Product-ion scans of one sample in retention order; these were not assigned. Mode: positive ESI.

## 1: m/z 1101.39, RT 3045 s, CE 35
665.27 1.00; 1043.36 0.43; 666.30 0.28; 647.31 0.22; 892.32 0.16; 1083.57 0.16; 1044.36 0.15; 607.25 0.13; 1084.71 0.11; 485.28 0.10

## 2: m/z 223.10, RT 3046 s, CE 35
207.05 1.00; 208.01 0.19; 208.97 0.09; 210.03 0.02

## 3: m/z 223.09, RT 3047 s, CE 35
207.07 1.00; 208.06 0.18; 209.01 0.08

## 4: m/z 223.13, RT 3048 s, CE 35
206.99 1.00; 208.04 0.17; 209.11 0.08; 210.07 0.02

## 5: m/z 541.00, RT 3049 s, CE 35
491.38 1.00; 509.73 0.55; 525.92 0.47; 497.81 0.26; 456.20 0.12; 482.30 0.10; 492.05 0.09; 498.59 0.09; 529.36 0.08; 525.13 0.08

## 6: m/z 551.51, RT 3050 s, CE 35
324.23 1.00; 438.25 0.18; 495.00 0.18; 325.19 0.13; 542.50 0.11; 211.23 0.08; 210.19 0.07; 389.72 0.07; 468.83 0.06; 500.10 0.05

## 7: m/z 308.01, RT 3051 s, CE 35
280.02 1.00; 243.99 0.96; 265.91 0.80; 201.98 0.44; 245.04 0.33; 281.10 0.16; 209.12 0.11; 174.95 0.11; 208.26 0.09; 267.02 0.08

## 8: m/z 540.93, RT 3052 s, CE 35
491.33 1.00; 510.16 0.64; 509.51 0.36; 526.33 0.30; 492.01 0.29; 525.56 0.28; 497.57 0.23; 498.50 0.11; 456.32 0.09; 524.59 0.07

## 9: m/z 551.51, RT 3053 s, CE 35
324.18 1.00; 438.42 0.20; 494.90 0.19; 325.20 0.14; 210.24 0.10; 211.18 0.07; 389.98 0.07; 542.53 0.06; 243.14 0.06; 485.41 0.04

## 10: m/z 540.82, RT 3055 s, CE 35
491.43 1.00; 525.79 0.46; 509.54 0.45; 510.15 0.26; 497.70 0.12; 482.35 0.11; 456.32 0.10; 498.36 0.10; 483.94 0.08; 453.85 0.06

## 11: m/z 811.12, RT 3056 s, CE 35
736.57 1.00; 680.07 0.44; 737.44 0.16; 722.67 0.14; 681.04 0.12; 787.90 0.10; 788.62 0.09; 793.83 0.08; 666.09 0.08; 801.67 0.06

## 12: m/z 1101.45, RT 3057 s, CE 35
665.26 1.00; 1043.34 0.34; 666.34 0.30; 1083.58 0.28; 647.31 0.22; 892.41 0.14; 1044.48 0.14; 485.37 0.10; 1084.78 0.10; 486.19 0.09

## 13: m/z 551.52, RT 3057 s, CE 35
324.22 1.00; 495.02 0.24; 438.35 0.16; 325.18 0.16; 210.16 0.10; 542.38 0.06; 389.86 0.06; 211.15 0.06; 243.04 0.04; 536.26 0.04

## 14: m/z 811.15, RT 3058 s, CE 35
736.61 1.00; 680.12 0.46; 737.54 0.19; 788.12 0.14; 666.11 0.09; 723.13 0.08; 681.16 0.07; 793.39 0.06; 722.35 0.06; 789.07 0.06

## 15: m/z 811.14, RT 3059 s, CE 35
736.62 1.00; 680.12 0.42; 737.52 0.19; 788.16 0.17; 666.14 0.10; 681.15 0.10; 723.09 0.07; 793.20 0.07; 722.37 0.06; 801.81 0.05

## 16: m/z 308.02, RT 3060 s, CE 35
279.99 1.00; 244.05 0.93; 265.90 0.64; 201.95 0.39; 245.09 0.25; 209.04 0.12; 281.02 0.11; 174.96 0.10; 266.92 0.09; 208.06 0.08

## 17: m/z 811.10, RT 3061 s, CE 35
736.58 1.00; 680.10 0.45; 737.51 0.20; 788.11 0.18; 722.63 0.11; 681.12 0.10; 665.92 0.07; 666.55 0.06; 801.71 0.06; 789.19 0.04

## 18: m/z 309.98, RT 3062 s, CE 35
282.00 1.00; 267.99 0.66; 246.09 0.62; 244.03 0.42; 245.16 0.27; 204.05 0.21; 247.08 0.20; 281.18 0.16; 202.03 0.16; 282.97 0.11

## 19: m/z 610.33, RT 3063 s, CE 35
397.26 1.00; 448.20 0.93; 398.25 0.27; 449.24 0.27; 577.33 0.24; 195.08 0.16; 436.19 0.12; 368.31 0.10; 365.25 0.10; 236.20 0.06

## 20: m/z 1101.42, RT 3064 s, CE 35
665.27 1.00; 1043.38 0.39; 1083.59 0.24; 647.30 0.21; 666.23 0.20; 892.37 0.17; 485.25 0.10; 486.26 0.10; 1084.59 0.08; 607.30 0.07

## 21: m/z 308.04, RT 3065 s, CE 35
279.98 1.00; 244.09 1.00; 265.94 0.67; 202.02 0.33; 245.18 0.26; 209.10 0.12; 281.01 0.12; 174.96 0.12; 266.91 0.11; 208.05 0.09

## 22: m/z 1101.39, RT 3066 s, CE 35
665.24 1.00; 1043.39 0.39; 666.39 0.32; 1083.58 0.26; 647.30 0.18; 892.36 0.15; 607.27 0.13; 485.31 0.12; 486.28 0.11; 1084.64 0.11

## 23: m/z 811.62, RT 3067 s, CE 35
736.61 1.00; 680.68 0.29; 737.53 0.22; 679.85 0.19; 801.80 0.11; 788.58 0.11; 787.91 0.10; 723.06 0.08; 666.15 0.08; 794.07 0.06

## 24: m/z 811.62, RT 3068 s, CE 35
736.37 1.00; 736.99 0.95; 680.48 0.44; 788.53 0.34; 679.76 0.28; 801.68 0.22; 787.86 0.16; 793.86 0.13; 792.94 0.12; 802.49 0.09

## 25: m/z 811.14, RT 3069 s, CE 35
736.34 1.00; 737.02 0.93; 680.05 0.73; 722.50 0.19; 681.06 0.13; 787.98 0.12; 793.48 0.11; 737.92 0.11; 788.85 0.10; 665.99 0.10

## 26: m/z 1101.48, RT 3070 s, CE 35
665.28 1.00; 1043.35 0.39; 1083.59 0.24; 666.28 0.23; 647.30 0.22; 485.31 0.13; 892.42 0.13; 607.29 0.10; 1084.58 0.10; 891.65 0.09

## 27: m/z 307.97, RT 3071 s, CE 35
280.02 1.00; 243.98 0.98; 265.86 0.63; 201.95 0.35; 245.14 0.22; 209.16 0.15; 266.92 0.13; 175.03 0.11; 281.04 0.09; 208.16 0.07

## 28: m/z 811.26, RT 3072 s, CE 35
736.34 1.00; 737.00 0.78; 680.02 0.58; 788.14 0.21; 722.61 0.18; 680.95 0.17; 666.12 0.13; 737.87 0.12; 788.99 0.11; 437.93 0.09

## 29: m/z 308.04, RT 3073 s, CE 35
279.97 1.00; 244.05 0.99; 265.93 0.75; 201.98 0.35; 245.04 0.28; 266.91 0.17; 209.14 0.13; 281.09 0.12; 175.06 0.10; 208.07 0.08

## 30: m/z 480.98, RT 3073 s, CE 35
439.97 1.00; 440.99 0.14; 457.50 0.14; 438.97 0.12; 437.96 0.05; 456.71 0.03; 458.48 0.02; 455.82 0.02

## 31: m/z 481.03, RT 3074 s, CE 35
440.01 1.00; 438.05 0.17; 440.98 0.16; 457.58 0.13; 439.07 0.12; 456.73 0.05; 455.67 0.03; 458.71 0.02

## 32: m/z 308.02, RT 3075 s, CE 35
280.04 1.00; 244.02 0.99; 265.89 0.73; 201.95 0.29; 245.03 0.26; 281.02 0.13; 209.13 0.12; 266.91 0.11; 174.99 0.10; 208.04 0.07

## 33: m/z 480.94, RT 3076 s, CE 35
440.12 1.00; 438.17 0.59; 439.34 0.16; 457.41 0.15; 440.98 0.10; 455.66 0.08

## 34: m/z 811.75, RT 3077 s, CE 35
736.61 1.00; 680.01 0.37; 737.56 0.21; 788.10 0.15; 801.77 0.14; 722.64 0.10; 680.99 0.08; 666.12 0.08; 438.02 0.06; 793.61 0.06

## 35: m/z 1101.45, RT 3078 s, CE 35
665.28 1.00; 1043.37 0.37; 1083.55 0.22; 647.27 0.21; 666.28 0.18; 892.31 0.14; 485.30 0.13; 486.24 0.09; 607.27 0.09; 1084.69 0.09

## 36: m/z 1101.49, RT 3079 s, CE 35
665.24 1.00; 1043.33 0.39; 666.29 0.27; 1083.56 0.26; 1044.33 0.18; 892.33 0.18; 647.29 0.18; 1084.57 0.14; 485.33 0.10; 486.23 0.09

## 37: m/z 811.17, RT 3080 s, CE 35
737.10 1.00; 736.38 0.95; 679.90 0.39; 680.65 0.33; 788.09 0.25; 722.71 0.20; 438.06 0.14; 665.80 0.09; 801.75 0.08; 793.69 0.08

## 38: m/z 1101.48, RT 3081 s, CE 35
665.29 1.00; 1043.37 0.34; 1083.56 0.22; 647.27 0.20; 666.37 0.15; 892.36 0.14; 485.29 0.13; 486.24 0.09; 1084.53 0.09; 607.27 0.08

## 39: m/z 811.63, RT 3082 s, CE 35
736.59 1.00; 680.52 0.26; 679.80 0.26; 737.62 0.24; 788.07 0.19; 666.14 0.11; 801.73 0.11; 722.59 0.10; 438.01 0.07; 793.24 0.05

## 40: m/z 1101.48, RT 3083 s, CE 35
665.31 1.00; 1043.38 0.39; 1083.53 0.23; 647.27 0.21; 666.26 0.21; 892.31 0.13; 485.29 0.12; 607.28 0.09; 486.22 0.09; 1084.56 0.09

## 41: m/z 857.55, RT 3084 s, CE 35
838.16 1.00; 837.24 0.50; 784.15 0.29; 848.15 0.25; 832.97 0.20; 478.14 0.19; 824.94 0.18; 829.41 0.17; 795.70 0.15; 806.68 0.13

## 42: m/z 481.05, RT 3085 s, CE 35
440.00 1.00; 457.61 0.14; 440.98 0.14; 439.09 0.12; 456.68 0.05

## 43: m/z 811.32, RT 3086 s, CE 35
736.64 1.00; 680.15 0.39; 737.60 0.15; 681.18 0.12; 788.58 0.12; 722.56 0.09; 787.83 0.09; 801.87 0.08; 793.27 0.07; 437.98 0.06

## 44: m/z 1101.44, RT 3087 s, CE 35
665.26 1.00; 1043.38 0.36; 1083.51 0.24; 647.35 0.22; 892.39 0.13; 666.37 0.13; 485.33 0.12; 607.32 0.10; 486.28 0.09; 1084.56 0.08

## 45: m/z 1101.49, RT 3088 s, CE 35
665.30 1.00; 1043.35 0.36; 1083.53 0.23; 647.31 0.23; 666.29 0.17; 892.39 0.13; 485.35 0.13; 607.36 0.10; 1084.64 0.10; 486.29 0.09

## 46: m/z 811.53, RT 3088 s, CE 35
736.58 1.00; 680.09 0.43; 737.44 0.25; 788.04 0.16; 801.88 0.16; 681.04 0.14; 793.26 0.10; 665.89 0.09; 722.25 0.08; 438.05 0.07

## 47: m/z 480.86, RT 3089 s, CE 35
440.00 1.00; 437.97 0.37; 439.22 0.20; 440.95 0.17; 457.62 0.12; 456.77 0.06; 455.54 0.06; 458.66 0.02

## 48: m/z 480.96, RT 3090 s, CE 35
439.99 1.00; 441.02 0.15; 457.55 0.14; 438.99 0.14; 437.95 0.08; 456.65 0.05; 458.72 0.02

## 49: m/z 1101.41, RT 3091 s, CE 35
665.29 1.00; 1043.41 0.37; 1083.54 0.23; 647.28 0.20; 892.34 0.13; 485.29 0.13; 607.31 0.09; 666.31 0.09; 486.22 0.08; 1084.62 0.06

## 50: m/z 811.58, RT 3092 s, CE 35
736.59 1.00; 680.53 0.28; 679.79 0.25; 737.48 0.19; 788.21 0.18; 801.87 0.17; 722.77 0.14; 665.97 0.10; 793.19 0.09; 438.08 0.05

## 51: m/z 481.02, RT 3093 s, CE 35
440.02 1.00; 440.98 0.15; 457.57 0.14; 439.05 0.13; 438.08 0.10; 456.81 0.04

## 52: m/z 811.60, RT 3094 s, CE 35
736.36 1.00; 737.02 0.94; 680.09 0.65; 802.12 0.19; 722.59 0.19; 787.75 0.18; 737.98 0.16; 666.45 0.13; 681.01 0.13; 438.08 0.12

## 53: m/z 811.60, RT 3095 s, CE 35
736.40 1.00; 737.11 0.98; 679.94 0.43; 680.58 0.42; 788.17 0.27; 722.74 0.18; 666.18 0.17; 793.56 0.11; 438.08 0.10; 801.75 0.10

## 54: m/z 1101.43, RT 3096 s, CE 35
665.28 1.00; 1043.41 0.38; 1083.58 0.23; 647.32 0.22; 666.25 0.21; 892.45 0.14; 485.28 0.12; 607.26 0.12; 1084.62 0.10; 486.24 0.09

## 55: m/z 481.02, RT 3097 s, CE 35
440.00 1.00; 439.21 0.21; 440.99 0.19; 438.01 0.14; 457.59 0.12; 456.94 0.05; 455.53 0.03; 458.54 0.03

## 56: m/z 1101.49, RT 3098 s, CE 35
665.26 1.00; 1043.38 0.36; 666.30 0.24; 1083.50 0.20; 647.28 0.18; 892.35 0.16; 1084.63 0.11; 486.25 0.10; 485.30 0.09; 607.25 0.07

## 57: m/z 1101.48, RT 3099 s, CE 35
665.29 1.00; 1043.40 0.36; 666.34 0.26; 647.35 0.23; 892.36 0.14; 485.32 0.13; 1083.54 0.12; 607.25 0.10; 1084.59 0.10; 1044.49 0.10

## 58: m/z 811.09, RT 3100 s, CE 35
736.59 1.00; 680.08 0.45; 737.54 0.21; 788.18 0.17; 722.63 0.12; 681.07 0.09; 793.16 0.07; 666.61 0.07; 801.77 0.06; 665.76 0.06

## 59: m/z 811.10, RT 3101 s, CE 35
736.61 1.00; 680.04 0.48; 737.42 0.15; 722.64 0.13; 666.02 0.13; 681.00 0.11; 787.87 0.11; 788.61 0.10; 438.03 0.08; 793.17 0.06

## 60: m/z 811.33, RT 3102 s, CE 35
736.60 1.00; 680.13 0.44; 737.56 0.18; 788.08 0.18; 722.67 0.12; 666.11 0.10; 681.11 0.08; 801.74 0.06; 793.12 0.06; 438.03 0.06

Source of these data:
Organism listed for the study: Lotus japonicus
Acquired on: LTQ-FT (Thermo Fisher Scientific)
Run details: ecotype: B-129; organism: Lotus japonicus; tissue: leaf
Study: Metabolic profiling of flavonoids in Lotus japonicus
